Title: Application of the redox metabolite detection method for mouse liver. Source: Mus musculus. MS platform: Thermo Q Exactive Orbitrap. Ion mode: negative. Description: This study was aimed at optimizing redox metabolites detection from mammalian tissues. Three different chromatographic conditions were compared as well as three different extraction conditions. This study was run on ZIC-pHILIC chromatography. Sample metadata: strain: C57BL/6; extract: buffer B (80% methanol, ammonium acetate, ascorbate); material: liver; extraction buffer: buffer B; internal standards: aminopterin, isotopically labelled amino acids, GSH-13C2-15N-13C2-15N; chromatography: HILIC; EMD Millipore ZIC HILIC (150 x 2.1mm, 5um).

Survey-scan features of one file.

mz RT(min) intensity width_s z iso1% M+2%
329.191 2.08 2.2e4 9 - - -
114.936 2.09 1.1e5 7 - - -
501.322 2.09 9.2e4 12 1 33 -
316.042 2.09 8.9e4 8 - - -
433.236 2.09 8.8e4 15 - - -
629.332 2.09 3.7e4 12 1 51 -
99.045 2.09 3.3e4 10 - - -
318.039 2.09 3.1e4 6 - - -
522.356 2.09 2.9e4 6 - - -
157.051 2.09 2.7e4 24 - - -
239.165 2.09 2.3e4 7 - - -
167.108 2.09 2.2e4 6 - - -
209.095 2.09 2.1e4 6 - - -
173.145 2.09 1.9e4 9 - - -
479.298 2.11 6.2e4 13 - - -
169.123 2.11 8.0e4 34 - - -
494.325 2.11 7.4e4 15 1 35 -
226.181 2.11 4.5e4 22 - - -
149.010 2.11 4.5e4 16 - - -
313.057 2.11 3.7e4 8 - - -
173.082 2.11 3.4e4 16 - - -
431.218 2.11 2.8e4 12 - - -
125.061 2.11 2.6e4 30 - - -
127.040 2.11 2.6e4 18 - - -
832.577 2.11 2.6e4 6 - - -
96.009 2.11 2.5e4 19 - - -
555.315 2.11 2.4e4 10 - - -
477.282 2.11 2.1e4 6 - - -
463.283 2.13 3.1e4 15 - - -
513.272 2.14 1.3e5 15 - - -
586.364 2.14 6.7e4 16 1 11 -
438.271 2.14 5.7e4 13 - - -
450.263 2.14 3.8e4 10 - - -
570.343 2.14 3.7e4 12 - - -
201.113 2.14 3.5e4 16 - - -
457.235 2.14 3.5e4 13 - - -
464.278 2.14 3.3e4 9 - - -
125.900 2.14 3.1e4 24 - - -
468.250 2.14 3.0e4 4 - - -
167.038 2.14 2.6e4 9 - - -
243.015 2.14 2.5e4 10 - - -
740.446 2.14 2.2e4 7 - - -
243.103 2.14 2.2e4 6 - - -
221.155 2.14 2.2e4 15 - - -
315.036 2.14 1.9e4 6 - - -
309.054 2.14 1.9e4 4 - - -
554.312 2.16 7.6e4 13 - - -
459.251 2.16 2.4e4 10 - - -
114.936 2.16 1.1e5 7 - - -
285.025 2.16 4.9e4 8 - - -
414.114 2.16 4.8e4 6 - - -
471.312 2.16 4.0e4 15 1 44 -
849.609 2.16 3.9e4 54 - - -
559.335 2.16 3.9e4 7 - - -
125.097 2.16 2.8e4 15 - - -
407.221 2.16 2.5e4 10 - - -
227.129 2.16 2.4e4 4 - - -
113.097 2.16 2.3e4 7 - - -
364.180 2.16 2.2e4 4 - - -
233.191 2.16 2.2e4 4 - - -
187.061 2.16 2.2e4 12 - - -
275.169 2.16 2.2e4 9 - - -
412.117 2.18 1.4e5 9 - - -
200.129 2.19 1.3e5 10 - - -
166.040 2.19 5.7e4 13 - - -
297.171 2.19 3.5e4 13 - - -
331.000 2.19 3.2e4 4 - - -
221.118 2.19 2.8e4 7 - - -
91.177 2.19 2.7e4 6 - - -
123.009 2.19 2.4e4 7 - - -
233.075 2.19 2.1e4 8 - - -
333.008 2.19 2.1e4 7 - - -
254.140 2.19 2.0e4 3 - - -
225.150 2.19 1.9e4 26 - - -
213.150 2.19 1.8e4 6 - - -
270.062 2.21 2.9e4 8 - - -
487.307 2.21 6.9e4 19 1 44 -
238.036 2.21 3.9e4 4 - - -
136.040 2.21 3.7e4 22 - - -
109.041 2.21 2.9e4 21 - - -
413.121 2.21 2.3e4 9 - - -
191.108 2.21 2.2e4 24 - - -
489.322 2.21 2.2e4 10 - - -
116.934 2.24 5.9e4 42 - - -
262.153 2.24 3.0e4 10 - - -
159.066 2.24 3.0e4 18 - - -
152.035 2.24 3.0e4 6 - - -
361.202 2.25 8.7e4 9 1 19 -
186.114 2.26 1.1e5 10 - - -
259.046 2.26 5.5e4 12 - - -
347.062 2.26 4.2e4 9 - - -
536.266 2.26 3.4e4 9 - - -
225.008 2.26 3.1e4 11 - - -
248.973 2.26 2.6e4 6 - - -
305.161 2.26 2.5e4 5 - - -
91.178 2.26 2.4e4 9 - - -
747.521 2.26 2.2e4 7 - - -
133.066 2.26 2.2e4 9 - - -
280.207 2.26 1.9e4 12 - - -
264.073 2.26 1.9e4 5 - - -
277.156 2.28 3.3e4 7 - - -
207.058 2.29 8.5e4 10 - - -
431.230 2.29 4.3e4 9 - - -
103.999 2.29 4.0e4 10 - - -
345.207 2.29 3.7e4 19 - - -
154.943 2.29 3.4e4 62 - - -
320.151 2.29 2.9e4 6 - - -
131.071 2.29 2.8e4 7 - - -
167.108 2.29 2.7e4 18 - - -
253.145 2.29 2.6e4 21 - - -
163.077 2.29 2.6e4 28 - - -
381.232 2.29 2.5e4 12 - - -
227.129 2.29 2.4e4 6 - - -
473.328 2.31 3.6e4 15 - - -
262.057 2.31 3.5e4 6 - - -
221.182 2.31 3.3e4 6 - - -
99.045 2.31 2.6e4 12 - - -
305.187 2.31 2.4e4 4 - - -
341.281 2.31 1.9e4 7 - - -
299.149 2.31 1.9e4 4 - - -
228.051 2.33 7.5e4 7 - - -
268.155 2.33 3.6e4 9 - - -
151.077 2.33 3.6e4 42 - - -
159.103 2.33 3.5e4 12 - - -
292.192 2.33 3.0e4 7 - - -
93.018 2.33 2.8e4 19 - - -
256.155 2.33 2.1e4 12 - - -
170.028 2.36 8.1e4 13 - - -
214.036 2.36 6.1e4 9 - - -
228.161 2.36 6.0e4 6 - - -
243.171 2.36 4.8e4 10 - - -
188.039 2.36 4.0e4 6 - - -
199.098 2.36 3.7e4 81 - - -
360.239 2.36 3.4e4 8 - - -
132.929 2.36 3.0e4 21 - - -
239.129 2.36 2.4e4 18 - - -
263.140 2.36 2.3e4 10 - - -
233.191 2.36 2.0e4 9 - - -
257.176 2.38 3.6e4 9 - - -
216.051 2.38 1.2e5 9 - - -
96.977 2.38 1.1e5 159 - - -
185.028 2.38 7.1e4 9 - - -
156.030 2.38 6.6e4 10 - - -
145.077 2.38 4.8e4 19 - - -
213.113 2.38 4.6e4 10 - - -
229.035 2.38 4.4e4 6 - - -
182.010 2.38 3.4e4 60 - - -
244.985 2.38 3.4e4 13 - - -
199.134 2.38 2.8e4 81 - - -
168.030 2.38 2.7e4 9 - - -
179.056 2.38 2.5e4 10 - - -
202.036 2.38 2.3e4 6 - - -
162.093 2.38 2.2e4 15 - - -
125.097 2.38 2.1e4 12 - - -
145.087 2.38 2.1e4 16 - - -
211.098 2.38 1.9e4 7 - - -
407.084 2.38 1.9e4 9 - - -
251.086 2.40 4.4e4 6 - - -
365.234 2.41 6.8e4 7 1 21 -
212.020 2.41 6.6e4 10 - - -
333.047 2.41 5.8e4 7 - - -
228.124 2.41 4.6e4 5 - - -
278.107 2.41 3.9e4 3 - - -
391.604 2.41 3.8e4 4 - - -
111.045 2.41 3.6e4 40 - - -
184.025 2.41 3.4e4 9 - - -
125.900 2.41 3.1e4 10 - - -
236.105 2.41 2.9e4 10 - - -
347.223 2.41 2.8e4 9 - - -
201.113 2.41 2.5e4 9 - - -
315.023 2.41 2.5e4 4 - - -
234.697 2.41 2.5e4 7 - - -
179.035 2.41 2.4e4 6 - - -
91.177 2.41 2.2e4 7 - - -
264.636 2.41 1.9e4 6 - - -
298.057 2.41 1.9e4 6 - - -
344.036 2.43 1.2e5 6 2 21 -
229.156 2.43 1.0e5 6 - - -
204.067 2.43 1.0e5 4 - - -
187.025 2.43 7.4e4 9 - - -
241.035 2.43 7.2e4 4 - - -
182.046 2.43 6.1e4 15 - - -
329.668 2.43 6.0e4 3 2 38 -
149.061 2.43 5.3e4 7 - - -
303.036 2.43 5.3e4 6 - - -
193.035 2.43 4.5e4 6 - - -
473.146 2.43 3.8e4 6 - - -
297.111 2.43 3.5e4 4 - - -
154.015 2.43 3.3e4 45 - - -
530.279 2.43 3.3e4 7 - - -
182.989 2.43 3.1e4 30 - - -
514.673 2.43 3.0e4 6 2 54 -
242.140 2.43 2.9e4 6 - - -
500.657 2.43 2.3e4 4 - - -
399.086 2.45 7.8e4 5 1 20 33
293.051 2.45 6.6e4 7 - - -
407.281 2.45 3.4e4 7 - - -
401.219 2.45 2.1e4 6 - - -
127.113 2.46 6.9e4 6 - - -
170.082 2.46 5.7e4 10 - - -
213.964 2.46 3.7e4 9 - - -
241.145 2.46 3.5e4 31 - - -
173.118 2.46 2.5e4 6 - - -
485.634 2.46 2.4e4 3 - - -
379.213 2.46 2.2e4 6 - - -
238.128 2.48 3.6e4 36 - - -
264.043 2.48 4.1e4 4 - - -
145.014 2.48 2.8e4 10 - - -
273.025 2.48 2.6e4 9 - - -
789.531 2.48 2.5e4 9 - - -
105.056 2.51 2.4e4 15 - - -
280.207 2.51 1.8e4 14 - - -
273.062 2.53 4.4e4 10 - - -
873.676 2.53 2.8e4 66 - - -
93.019 2.53 2.6e4 7 - - -
241.055 2.53 2.1e4 13 - - -
222.026 2.56 1.1e5 16 - - -
143.916 2.56 3.9e4 64 - - -
94.993 2.56 3.5e4 71 - - -
99.045 2.56 2.9e4 21 - - -
847.661 2.56 2.4e4 30 - - -
75.045 2.56 1.9e4 6 - - -
303.233 2.58 2.8e4 9 - - -
137.024 2.58 5.1e4 37 - - -
180.034 2.58 5.1e4 20 - - -
187.061 2.58 3.0e4 29 - - -
130.087 2.58 3.0e4 21 - - -
153.031 2.58 2.9e4 6 - - -
134.895 2.58 2.8e4 9 - - -
100.040 2.58 2.8e4 27 - - -
88.988 2.58 2.6e4 15 - - -
125.024 2.58 2.5e4 31 - - -
165.056 2.58 2.4e4 18 - - -
232.925 2.58 2.0e4 9 - - -
213.004 2.61 3.4e4 9 - - -
112.040 2.61 3.0e4 42 - - -
258.062 2.63 4.9e4 17 - - -
277.129 2.63 4.8e4 18 - - -
159.030 2.63 4.2e4 20 - - -
178.966 2.63 2.2e4 9 - - -
125.061 2.63 2.0e4 11 - - -
275.041 2.66 1.3e5 12 1 12 -
152.983 2.66 4.7e4 12 - - -
346.042 2.66 2.7e4 5 - - -
132.868 2.66 2.5e4 14 - - -
173.118 2.66 2.5e4 9 - - -
253.051 2.68 2.7e4 12 - - -
229.035 2.68 4.0e4 16 - - -
261.025 2.68 3.0e4 20 - - -
109.041 2.68 2.7e4 20 - - -
166.015 2.68 2.4e4 26 - - -
144.976 2.68 2.2e4 9 - - -
145.014 2.68 2.1e4 9 - - -
149.010 2.68 2.1e4 14 - - -
94.978 2.68 1.9e4 6 - - -
238.045 2.70 3.5e4 18 - - -
238.036 2.70 2.6e4 13 - - -
131.071 2.71 8.4e4 20 - - -
454.318 2.71 3.2e4 42 - - -
149.001 2.71 3.1e4 9 - - -
226.036 2.71 2.7e4 18 - - -
97.030 2.71 2.5e4 12 - - -
162.093 2.71 2.1e4 12 - - -
138.941 2.71 2.0e4 6 - - -
243.051 2.71 2.0e4 16 - - -
245.030 2.73 8.1e4 14 - - -
237.052 2.73 1.9e4 11 - - -
182.989 2.73 2.9e4 33 - - -
170.046 2.73 2.4e4 9 - - -
141.056 2.73 2.3e4 23 - - -
153.031 2.73 2.2e4 11 - - -
133.066 2.73 2.1e4 20 - - -
192.067 2.76 3.9e4 21 - - -
257.050 2.76 2.7e4 12 - - -
141.019 2.76 2.2e4 6 - - -
236.048 2.78 1.1e5 17 - - -
296.617 2.78 7.0e4 32 - - -
214.036 2.78 6.3e4 17 - - -
187.025 2.78 2.5e4 14 - - -
223.134 2.78 2.3e4 9 - - -
156.942 2.78 2.1e4 12 - - -
464.991 2.78 2.1e4 11 - - -
323.062 2.80 2.6e4 21 - - -
430.109 2.81 7.7e4 21 - - -
286.057 2.81 2.3e4 16 - - -
849.609 2.81 2.2e4 8 - - -
142.051 2.81 2.1e4 9 - - -
224.020 2.81 1.8e4 18 - - -
233.030 2.84 1.1e5 13 - - -
114.936 2.84 9.7e4 32 - - -
205.035 2.84 9.2e4 35 - - -
895.594 2.84 2.7e4 14 - - -
221.155 2.84 2.2e4 12 - - -
228.051 2.84 2.1e4 11 - - -
186.115 2.84 2.0e4 14 - - -
125.036 2.86 4.4e4 15 - - -
305.052 2.86 3.7e4 13 - - -
201.113 2.86 3.0e4 57 - - -
269.030 2.86 2.8e4 12 - - -
768.553 2.86 2.3e4 9 - - -
213.015 2.86 2.3e4 24 - - -
431.113 2.86 2.1e4 18 - - -
163.077 2.86 2.0e4 15 - - -
246.992 2.86 1.9e4 8 - - -
169.098 2.89 4.4e4 93 - - -
162.960 2.89 3.0e4 14 - - -
153.992 2.89 2.3e4 24 - - -
145.087 2.89 2.2e4 8 - - -
98.001 2.91 9.7e4 14 - - -
188.093 2.91 8.1e4 20 - - -
84.009 2.91 6.4e4 337 - - -
156.067 2.91 6.2e4 18 - - -
186.041 2.91 3.5e4 26 - - -
125.024 2.91 2.8e4 42 - - -
156.943 2.91 2.5e4 9 - - -
293.151 2.91 2.3e4 24 - - -
116.035 2.91 2.0e4 18 - - -
157.062 2.91 1.9e4 8 - - -
123.009 2.91 1.9e4 8 - - -
431.031 2.91 1.8e4 6 - - -
190.054 2.94 1.3e5 18 - - -
178.051 2.94 1.3e5 15 - - -
400.098 2.94 1.2e5 20 1 21 -
297.098 2.94 5.3e4 18 1 25 -
172.025 2.94 4.0e4 17 - - -
140.035 2.94 2.5e4 8 - - -
173.046 2.94 2.1e4 20 - - -
162.960 2.96 4.2e4 8 - - -
153.092 2.96 3.2e4 125 - - -
144.030 2.96 3.1e4 24 - - -
211.134 2.96 2.9e4 32 - - -
123.056 2.96 2.8e4 11 - - -
125.900 2.96 2.7e4 14 - - -
417.119 2.96 2.6e4 15 - - -
443.094 2.96 2.4e4 5 - - -
257.067 2.96 2.2e4 12 - - -
162.093 2.96 2.2e4 12 - - -
133.066 2.96 2.0e4 8 - - -
126.020 2.96 1.9e4 8 - - -
273.025 2.99 5.1e4 15 - - -
157.007 2.99 4.9e4 9 - - -
297.119 2.99 2.7e4 14 - - -
763.566 2.99 2.0e4 6 - - -
236.125 2.99 1.9e4 20 - - -
291.036 3.01 3.2e4 14 - - -
262.057 3.01 2.0e4 14 - - -
399.105 3.01 8.2e4 19 - - -
114.020 3.01 6.4e4 30 - - -
228.010 3.01 5.6e4 12 - - -
190.036 3.01 4.0e4 20 - - -
886.560 3.01 3.1e4 8 - - -
180.989 3.01 3.0e4 146 - - -
166.015 3.01 2.8e4 18 - - -
272.883 3.01 2.7e4 5 - - -
255.051 3.01 2.2e4 8 - - -
93.018 3.01 2.1e4 14 - - -
112.999 3.01 2.0e4 9 - - -
211.145 3.01 1.8e4 8 - - -
303.036 3.03 2.4e4 11 - - -
386.073 3.03 1.9e4 12 - - -
236.096 3.04 2.4e4 21 - - -
280.903 3.04 2.0e4 11 - - -
152.983 3.06 1.3e5 6 - - -
269.079 3.06 3.1e4 8 - - -
170.082 3.06 3.1e4 42 - - -
159.103 3.06 2.7e4 32 - - -
187.061 3.06 2.5e4 30 - - -
114.936 3.09 8.2e4 5 - - -
221.182 3.09 3.1e4 9 - - -
92.025 3.09 2.5e4 12 - - -
127.015 3.09 2.3e4 12 - - -
77.970 3.09 2.0e4 14 - - -
100.040 3.09 2.0e4 12 - - -
245.093 3.11 2.8e4 12 - - -
763.566 3.11 2.6e4 11 - - -
360.888 3.11 1.9e4 3 - - -
297.073 3.14 3.5e4 15 - - -
125.900 3.14 3.2e4 9 - - -
183.139 3.14 2.0e4 9 - - -
158.010 3.16 1.4e5 15 - - -
114.936 3.16 8.4e4 5 - - -
93.001 3.16 2.9e4 60 - - -
145.014 3.16 2.2e4 9 - - -
259.046 3.19 1.2e5 18 1 12 -
331.000 3.19 2.9e4 8 - - -
268.236 3.19 2.4e4 6 - - -
199.000 3.19 2.1e4 11 - - -
255.032 3.19 2.0e4 12 - - -
162.961 3.21 4.8e4 20 - - -
143.035 3.21 4.4e4 23 - - -
130.999 3.21 3.5e4 14 - - -
186.114 3.21 3.5e4 20 - - -
105.056 3.21 3.0e4 32 - - -
156.943 3.21 2.9e4 29 - - -
125.061 3.21 2.3e4 15 - - -
395.390 3.21 2.1e4 16 - - -
377.036 3.21 2.1e4 11 - - -
221.118 3.21 2.1e4 9 - - -
260.150 3.21 2.0e4 17 - - -
133.066 3.21 1.8e4 15 - - -
